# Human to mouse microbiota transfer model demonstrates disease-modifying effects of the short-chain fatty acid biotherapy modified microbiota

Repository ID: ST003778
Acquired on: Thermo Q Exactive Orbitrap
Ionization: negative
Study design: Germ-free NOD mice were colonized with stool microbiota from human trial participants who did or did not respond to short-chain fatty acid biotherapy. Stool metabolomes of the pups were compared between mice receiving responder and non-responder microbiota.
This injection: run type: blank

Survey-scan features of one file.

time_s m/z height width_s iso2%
985 140.9394 1.7e5 67 -
986 677.4954 6.4e5 78 15
986 97.9836 5.5e5 27 -
986 360.7970 3.6e5 54 -
986 715.4708 1.8e5 91 -
986 221.1542 1.7e5 83 -
986 212.9057 1.5e5 57 -
987 156.9517 4.3e5 98 -
987 714.4755 2.1e5 80 -
987 116.9525 2.0e5 7 -
988 116.9671 2.7e5 20 -
989 160.9264 2.1e5 15 -
989 144.9542 2.0e5 54 -
989 256.8705 1.9e5 37 -
990 172.9254 4.7e5 54 -
990 520.7550 2.9e5 52 -
990 758.6175 1.3e5 11 -
991 138.9412 1.6e6 93 -
991 98.9489 2.2e5 43 -
992 358.7986 1.2e6 54 -
992 156.9387 1.1e6 76 -
992 222.8846 6.7e5 68 -
992 156.9133 5.9e5 50 -
992 452.3313 5.5e5 98 -
992 360.8609 4.4e5 44 -
992 342.8248 3.1e5 126 -
992 620.7106 1.9e5 57 -
992 420.7995 5.9e5 51 -
992 416.7629 2.1e5 54 -
992 574.6828 2.1e5 41 -
993 294.8252 4.6e5 36 -
993 354.8178 2.5e5 53 -
993 612.6385 1.7e5 29 -
994 116.9593 3.7e7 68 1
994 276.8532 1.2e6 59 -
994 414.7649 5.1e5 46 -
994 739.4963 4.2e5 105 -
994 392.7759 2.8e5 49 -
994 160.9352 2.7e5 67 -
994 514.6801 2.2e5 35 -
994 422.7974 2.2e5 40 -
994 498.7076 1.6e5 45 -
994 296.8493 1.6e5 55 -
994 221.8903 1.4e5 51 -
995 320.8440 8.6e5 59 -
995 218.9131 4.6e5 48 -
995 240.8828 1.5e5 50 -
995 134.9254 1.3e5 61 -
995 576.6804 1.3e5 31 -
996 162.9472 2.2e6 67 -
996 141.9734 9.1e5 60 -
996 119.0014 4.9e5 55 -
996 474.7261 4.1e5 46 -
996 237.8642 3.6e5 40 -
996 116.9677 3.5e5 21 -
996 160.9631 2.6e5 52 -
996 322.8420 2.3e5 43 -
996 489.2310 1.6e5 81 -
996 183.9650 1.4e5 64 -
997 139.9753 1.2e7 60 -
997 95.9855 7.7e6 63 -
997 97.9836 6.1e5 39 -
997 658.6648 1.9e5 65 -
997 134.9698 1.7e5 59 -
997 261.9086 1.6e5 43 -
997 130.9749 1.2e5 26 -
998 432.7369 3.3e5 36 -
998 160.9380 2.6e5 63 -
998 558.7071 1.8e5 72 -
998 210.8815 1.4e5 26 -
999 236.8607 1.4e7 45 -
999 220.8868 4.6e6 68 -
999 238.8586 3.0e6 47 -
999 336.8176 2.8e6 43 -
999 374.7723 1.9e6 42 -
999 292.8271 1.5e6 40 -
999 436.7727 1.5e6 38 34
999 398.8166 1.2e6 41 31
999 430.7386 7.0e5 34 -
999 177.9311 6.2e5 47 -
999 282.8872 4.4e5 66 -
999 162.9535 4.3e5 65 -
999 116.9445 3.5e5 7 -
999 636.6863 3.4e5 34 -
999 496.7102 3.4e5 61 -
999 458.7504 3.0e5 84 -
999 158.9370 2.9e5 83 -
999 538.7280 2.6e5 29 -
999 376.7991 2.4e5 80 -
999 160.9228 2.2e5 24 -
999 160.9684 1.8e5 19 -
999 460.7483 1.2e5 36 -
1000 262.9028 5.1e5 54 -
1000 294.8509 3.9e5 57 -
1000 498.7719 3.4e5 37 -
1000 598.7298 1.9e5 34 -
1000 638.6829 1.6e5 42 -
1000 736.6392 1.3e5 46 -
1000 378.7693 1.3e5 25 -
1001 198.9049 8.3e6 53 -
